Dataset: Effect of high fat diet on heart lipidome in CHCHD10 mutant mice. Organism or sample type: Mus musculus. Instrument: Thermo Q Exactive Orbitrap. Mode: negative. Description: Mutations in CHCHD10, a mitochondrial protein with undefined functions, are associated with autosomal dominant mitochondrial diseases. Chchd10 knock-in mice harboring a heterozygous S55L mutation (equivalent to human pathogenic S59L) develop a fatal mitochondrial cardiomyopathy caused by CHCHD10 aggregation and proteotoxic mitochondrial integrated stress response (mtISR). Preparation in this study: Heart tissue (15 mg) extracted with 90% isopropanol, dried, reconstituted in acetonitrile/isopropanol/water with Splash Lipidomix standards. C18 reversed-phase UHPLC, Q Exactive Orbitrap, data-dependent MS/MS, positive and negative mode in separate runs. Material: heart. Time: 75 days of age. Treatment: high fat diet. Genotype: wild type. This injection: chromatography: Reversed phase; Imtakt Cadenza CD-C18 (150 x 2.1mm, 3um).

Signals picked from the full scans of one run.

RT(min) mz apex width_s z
19.62 1452.0808 2.3e5 7 1
19.62 1381.8571 2.2e5 11 -
19.62 750.0030 1.4e5 9 -
19.62 592.3642 1.2e5 5 2
19.64 750.6015 4.8e5 9 -
19.64 986.1697 3.0e5 6 2
19.64 750.6358 2.2e5 10 -
19.66 1554.1349 4.1e5 11 1
19.66 746.5750 2.4e5 7 -
19.66 870.6225 2.2e5 13 -
19.66 806.5148 1.6e5 8 -
19.66 777.6377 1.4e5 7 -
19.66 846.5526 1.2e5 8 -
19.67 1488.1380 2.2e5 8 1
19.67 1382.8603 1.8e5 7 -
19.69 1365.9758 5.8e5 568 1
19.69 208.1544 4.3e5 10 -
19.69 1580.1622 3.4e5 16 -
19.69 208.4052 1.9e5 12 -
19.69 1379.9764 1.6e5 6 2
19.71 1509.1735 5.8e5 7 1
19.71 1535.1880 3.6e5 9 1
19.71 1562.1504 2.9e5 14 1
19.71 916.5715 2.8e5 13 1
19.71 831.9790 2.0e5 10 2
19.71 968.5833 2.0e5 17 1
19.71 1366.4871 1.7e5 8 2
19.71 973.6890 1.5e5 6 -
19.71 884.5766 1.5e5 12 -
19.71 729.5449 1.0e5 3 -
19.71 818.6373 9.8e4 6 -
19.71 775.5883 5.5e4 6 -
19.73 962.5658 2.3e5 11 1
19.73 786.6013 2.2e5 10 1
19.73 971.6796 2.0e5 5 -
19.73 804.5544 1.6e5 6 -
19.73 1533.1752 1.5e5 6 1
19.73 1525.1707 1.2e5 5 -
19.73 200.9098 1.0e5 9 -
19.73 652.5144 9.6e4 5 -
19.75 1562.2587 4.9e5 7 1
19.75 909.6414 3.9e5 13 -
19.75 601.5160 1.9e5 10 1
19.75 1551.1857 1.0e5 9 1
19.77 793.5999 5.8e5 10 -
19.77 888.6031 1.2e5 22 -
19.77 933.5905 1.2e5 9 -
19.77 887.5931 1.1e5 6 -
19.77 789.6174 6.3e4 15 -
19.79 756.5553 6.7e5 10 1
19.79 1582.1772 6.0e5 8 1
19.79 1355.8419 4.8e5 8 1
19.79 1553.2005 3.9e5 9 1
19.79 923.6472 3.1e5 14 1
19.79 862.6320 1.8e5 10 -
19.79 1547.1200 1.5e5 7 1
19.79 821.5869 1.3e5 12 -
19.79 845.6326 1.1e5 14 -
19.79 1482.9070 9.9e4 5 -
19.81 746.5154 3.9e5 5 1
19.81 886.5571 1.7e5 8 -
19.81 885.5464 1.7e5 8 -
19.81 795.6356 1.5e5 10 -
19.81 762.5073 1.5e5 6 -
19.81 1590.1642 1.3e5 7 -
19.81 773.5342 9.6e4 8 -
19.81 1215.7626 9.4e4 13 -
19.81 826.5619 9.4e4 24 -
19.81 235.9256 8.2e4 6 -
19.83 754.5673 5.8e5 13 1
19.83 1537.2044 1.6e5 16 1
19.83 625.5155 7.1e4 8 -
19.83 762.5417 6.2e4 7 -
19.85 1514.1528 3.4e5 9 1
19.85 1485.1754 2.7e5 8 1
19.85 798.6020 1.9e5 12 -
19.85 1572.1323 9.2e4 7 -
19.85 1575.1568 7.8e4 5 -
19.85 1588.2723 6.9e4 6 -
19.85 1568.1960 6.0e4 6 -
19.85 214.6587 5.8e4 9 -
19.87 875.6139 5.8e5 15 1
19.87 927.6152 5.3e5 14 1
19.87 1237.7619 4.9e5 49 -
19.87 1214.7611 3.3e5 13 -
19.87 1522.1218 2.9e5 8 1
19.87 1233.7342 2.1e5 16 -
19.87 1542.1774 2.0e5 10 1
19.87 868.6040 1.9e5 12 -
19.87 1512.1970 1.8e5 9 1
19.87 1579.2159 1.5e5 6 -
19.87 872.6520 1.4e5 14 1
19.87 1506.1238 1.2e5 17 1
19.87 1520.1053 1.1e5 7 -
19.87 1503.0998 1.1e5 8 -
19.87 1478.0960 1.0e5 10 1
19.87 942.5850 1.0e5 10 -
19.87 857.5628 9.9e4 13 -
19.87 930.5452 8.5e4 12 -
19.87 771.5661 7.9e4 7 -
19.87 1263.7713 7.8e4 8 -
19.87 1589.1640 7.0e4 6 -
19.87 856.5504 7.0e4 12 -
19.89 1454.0972 1.9e5 8 1
19.89 842.6296 1.6e5 9 1
19.89 847.5678 1.4e5 14 -
19.89 879.5473 1.2e5 12 -
19.89 913.6293 9.6e4 6 -
19.89 821.5524 9.3e4 10 -
19.89 988.5829 7.0e4 8 -
19.91 866.5911 3.2e5 12 1
19.91 769.6185 3.0e5 14 1
19.91 848.5963 3.0e5 14 -
19.91 819.6157 1.7e5 15 -
19.91 1173.7348 1.6e5 9 1
19.91 1263.0737 1.3e5 6 1
19.91 916.6448 9.1e4 10 -
19.91 856.5039 8.6e4 9 1
19.91 965.6206 8.0e4 13 -
19.91 950.6098 6.6e4 17 -
19.91 824.5203 6.6e4 6 -
19.91 1494.0916 6.3e4 7 1
19.91 847.6977 6.2e4 7 -
19.91 887.5597 6.0e4 12 -
19.91 893.6112 5.4e4 9 -
19.92 613.5164 6.7e5 10 1
19.92 897.6334 5.4e5 14 1
19.92 1261.7658 2.3e5 20 1
19.92 586.4972 2.0e5 10 1
19.92 843.5367 1.6e5 31 -
19.92 994.5996 1.4e5 12 1
19.92 943.5987 1.1e5 12 -
19.92 914.6250 9.5e4 13 1
19.92 722.6050 8.9e4 8 -
19.92 1530.1232 7.5e4 16 -
19.92 939.6048 7.0e4 14 -
19.92 536.5232 6.0e4 6 -
19.92 861.7141 5.6e4 9 -
19.94 866.6292 4.3e5 22 1
19.94 1279.8263 3.7e5 9 1
19.94 811.5247 2.8e5 10 1
19.94 695.5041 2.2e5 10 1
19.94 890.6305 1.5e5 9 1
19.94 862.5197 1.4e5 8 1
19.94 837.5443 1.3e5 28 -
19.94 877.6211 1.1e5 13 -
19.94 535.5202 9.4e4 9 -
19.94 877.5312 8.9e4 8 1
19.94 935.6204 8.6e4 7 -
19.94 784.5052 7.9e4 8 -
19.94 664.5147 5.8e4 9 -
19.94 632.9386 5.2e4 9 -
19.96 628.5528 3.0e5 12 1
19.96 625.5534 8.5e4 7 -
19.96 852.5244 5.6e4 12 1
19.98 722.5505 4.2e5 9 1
19.98 842.5333 3.1e5 31 -
19.98 645.5426 2.3e5 13 1
19.98 896.6394 1.7e5 12 -
19.98 870.5648 1.1e5 7 -
19.98 618.5242 9.3e4 6 -
19.98 851.5180 5.7e4 9 -
20.00 934.6184 8.8e4 8 -
20.00 1580.1538 6.0e4 7 -
20.00 309.1713 6.0e4 25 -
20.00 1331.8188 5.6e4 8 -
20.02 806.5689 6.1e5 7 1
20.02 825.6056 4.2e5 8 1
20.02 1505.1138 1.3e5 7 -
20.02 810.5306 9.7e4 32 -
20.02 859.5225 9.2e4 23 -
20.02 902.5102 5.5e4 11 -
20.02 952.6263 5.3e4 12 -
20.04 861.5396 5.8e5 11 -
20.04 622.5424 4.6e5 11 1
20.04 639.5325 4.2e5 9 1
20.04 912.5365 3.4e5 11 1
20.04 1554.1261 3.2e5 7 1
20.04 1565.1705 1.3e5 9 -
20.04 929.5277 1.1e5 9 -
20.04 1561.2056 9.1e4 8 -
20.04 1552.1082 8.3e4 8 -
20.04 1591.1854 7.6e4 6 -
20.04 612.5136 7.2e4 9 -
20.04 1529.1146 6.7e4 7 -
20.04 874.5316 5.9e4 5 -
20.04 1535.1898 5.9e4 12 -
20.04 910.5200 5.5e4 14 -
20.04 1526.0946 5.5e4 8 -
20.04 928.5160 5.1e4 11 -
20.06 839.5599 3.4e5 20 1
20.06 906.5163 1.4e5 9 1
20.06 748.5664 1.4e5 14 -
20.06 584.5257 1.1e5 7 -
20.06 1576.1095 8.9e4 7 1
20.06 1507.1300 8.8e4 6 -
20.06 850.5605 8.5e4 40 -
20.06 963.4945 7.7e4 8 1
20.06 980.5244 7.7e4 9 1
20.08 918.6606 4.1e5 9 1
